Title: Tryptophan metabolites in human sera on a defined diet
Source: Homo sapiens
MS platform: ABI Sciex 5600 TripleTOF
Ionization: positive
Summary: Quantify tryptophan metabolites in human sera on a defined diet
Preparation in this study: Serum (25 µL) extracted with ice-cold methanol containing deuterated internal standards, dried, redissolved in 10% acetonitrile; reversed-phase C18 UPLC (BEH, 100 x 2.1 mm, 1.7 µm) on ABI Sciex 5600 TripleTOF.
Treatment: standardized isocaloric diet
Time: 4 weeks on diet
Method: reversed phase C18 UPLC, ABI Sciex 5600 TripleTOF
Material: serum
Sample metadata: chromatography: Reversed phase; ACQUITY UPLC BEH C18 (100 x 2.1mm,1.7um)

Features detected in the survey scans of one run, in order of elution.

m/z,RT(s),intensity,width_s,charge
195.972,25,1.8e2,18,-
142.977,25,1.8e2,21,-
290.895,25,1.6e2,9,-
101.948,25,1.6e2,16,-
163.957,25,1.6e2,25,-
392.340,25,1.6e2,18,-
132.976,25,1.3e2,21,-
133.942,25,1.2e2,30,-
107.095,25,1.2e2,12,-
260.917,25,1.1e2,18,-
140.974,25,9.3e1,25,-
131.998,25,8.6e1,25,-
143.003,25,8.4e1,14,-
339.310,25,8.4e1,23,-
200.098,25,7.6e1,9,-
148.110,25,7.1e1,30,-
124.089,25,6.5e1,16,-
116.117,25,5.4e1,12,-
84.952,25,5.0e1,14,-
373.146,28,4.0e1,21,-
53.942,28,3.0e1,18,-
372.149,30,2.4e2,18,-
171.016,30,2.3e2,11,-
116.984,30,2.1e2,25,-
213.948,30,1.7e2,14,-
179.127,30,1.6e2,11,-
158.170,30,1.5e2,9,-
131.964,30,1.5e2,14,-
196.935,30,1.3e2,23,-
206.047,30,1.2e2,14,-
242.284,30,1.1e2,14,-
147.059,30,9.3e1,23,-
128.052,30,8.2e1,14,-
113.044,30,8.0e1,28,-
127.986,30,7.7e1,25,-
141.109,30,7.5e1,25,-
167.101,30,6.4e1,16,-
100.049,30,6.3e1,11,-
105.964,30,5.6e1,25,-
103.048,30,5.5e1,21,-
146.973,30,5.5e1,18,-
172.151,30,5.3e1,23,-
179.005,32,7.4e1,16,-
223.089,32,6.0e1,28,-
205.111,35,3.4e2,9,-
381.327,35,1.6e2,34,-
246.891,35,1.4e2,9,-
253.210,35,1.4e2,7,-
168.118,35,1.4e2,14,-
154.983,35,1.4e2,9,-
185.111,35,1.3e2,14,-
171.165,35,9.2e1,30,-
286.956,35,9.0e1,25,-
116.937,35,8.0e1,30,-
167.052,35,7.8e1,32,-
270.311,35,7.0e1,18,-
133.962,35,6.5e1,16,-
221.178,35,6.3e1,30,-
122.072,35,6.2e1,14,-
218.127,35,5.5e1,16,-
165.110,35,5.4e1,25,-
146.133,35,4.3e1,16,-
84.966,37,7.4e2,11,-
67.026,37,3.1e2,9,-
219.922,37,1.1e2,14,-
172.115,37,8.3e1,37,-
354.363,37,6.5e1,23,-
82.020,39,8.1e2,9,-
111.020,39,5.0e2,9,-
194.139,39,2.6e2,11,-
125.998,39,2.0e2,11,-
182.982,39,1.5e2,9,-
275.924,42,4.6e2,9,-
239.115,42,2.2e2,18,-
180.089,42,1.7e2,18,-
133.110,42,1.4e2,25,-
291.195,42,1.3e2,11,-
301.177,42,1.3e2,21,-
205.180,42,9.9e1,21,-
279.194,42,5.7e1,16,-
130.099,44,1.1e3,9,-
147.127,44,8.3e2,14,-
424.950,44,7.0e2,11,-
335.167,44,7.0e2,21,1
476.969,44,6.0e2,11,-
110.081,44,4.6e2,16,-
178.078,44,4.4e2,16,-
84.087,44,4.2e2,9,-
169.113,44,4.0e2,25,-
214.081,44,3.9e2,18,-
356.954,44,3.1e2,11,-
440.925,44,9.7e1,11,-
313.075,46,8.4e2,14,1
393.135,46,2.2e2,16,-
220.111,46,2.1e2,11,-
486.068,46,1.4e2,11,-
421.325,46,1.4e2,14,-
394.349,46,8.3e1,14,-
318.171,46,7.9e1,11,-
249.114,46,5.7e1,11,-
229.987,46,5.4e1,9,-
202.091,46,5.0e1,11,-
413.319,48,7.8e2,16,1
492.949,48,5.5e2,11,-
295.979,48,1.7e2,11,-
433.976,48,1.3e2,11,-
377.137,48,8.2e1,9,-
165.081,48,7.4e1,25,-
463.086,51,1.1e3,14,1
449.068,51,4.7e2,11,-
287.106,51,3.0e2,14,-
190.933,51,1.8e2,9,-
216.039,51,1.3e2,11,-
296.979,51,1.1e2,9,-
260.930,51,1.0e2,11,-
329.050,51,8.4e1,9,-
200.063,53,1.1e3,14,-
336.058,53,7.1e2,18,1
197.123,53,6.9e2,16,-
226.265,53,4.2e2,14,-
179.109,55,3.6e2,23,-
371.150,58,6.1e2,28,-
285.029,58,5.1e2,9,-
115.096,58,2.2e2,11,-
138.067,60,1.1e3,9,-
145.064,60,9.7e2,7,-
97.036,60,8.5e2,9,-
85.035,60,6.6e2,12,-
127.051,60,5.5e2,18,-
324.055,60,4.5e2,7,-
260.042,60,1.7e2,9,-
224.119,60,1.0e2,14,-
278.157,62,9.6e2,7,-
288.147,62,2.1e2,11,-
215.996,65,4.9e2,18,-
129.067,65,2.5e2,16,-
262.008,65,1.6e2,9,-
130.979,67,1.1e3,9,-
241.183,67,8.8e2,14,-
68.016,67,8.7e2,7,-
186.079,67,7.4e2,12,-
112.966,67,6.9e2,7,-
117.945,67,4.8e2,11,-
264.024,67,4.2e2,14,-
197.983,67,2.9e2,12,-
186.977,67,2.9e2,7,-
142.063,67,2.8e2,14,-
141.973,67,2.8e2,7,-
99.052,67,2.3e2,14,-
145.946,67,2.2e2,12,-
97.975,67,2.1e2,9,-
159.044,67,2.0e2,11,-
123.067,69,5.4e2,7,-
102.064,69,5.1e2,11,-
89.947,69,4.0e2,9,-
173.110,69,3.5e2,14,-
113.974,69,2.6e2,14,-
383.342,69,1.6e2,14,-
115.049,69,1.2e2,14,-
152.071,71,6.7e2,11,-
101.012,71,4.3e2,7,-
115.061,71,2.5e2,11,-
269.059,74,9.1e2,7,-
122.108,74,3.3e2,14,-
158.061,74,2.7e2,7,-
91.062,74,2.3e2,11,-
113.044,76,8.1e2,11,-
291.105,76,5.4e2,21,-
171.095,76,3.4e2,25,-
144.081,76,2.9e2,14,-
175.010,76,2.3e2,18,-
253.148,76,2.3e2,16,-
211.094,76,1.9e2,16,-
281.085,76,1.5e2,18,-
199.129,76,1.4e2,14,-
194.978,76,7.9e1,16,-
128.998,78,1.5e2,11,-
215.041,81,9.8e2,7,-
139.017,81,4.8e2,9,-
256.997,81,1.7e2,16,-
224.025,81,1.2e2,7,-
239.029,81,9.5e1,14,-
168.120,81,6.6e1,28,-
138.105,81,5.8e1,14,-
98.993,83,2.7e2,23,-
237.026,83,1.5e2,7,-
258.996,83,1.2e2,11,-
84.051,85,7.5e2,9,-
225.284,85,7.1e2,12,-
352.356,85,5.4e2,12,-
391.333,85,4.1e2,9,-
241.280,85,3.7e2,14,-
154.100,85,3.6e2,11,-
155.098,85,3.2e2,9,-
220.206,85,3.1e2,9,-
465.503,85,2.9e2,14,1
99.052,85,2.6e2,34,-
193.143,85,2.5e2,14,-
114.102,85,2.5e2,9,-
381.330,85,2.4e2,16,-
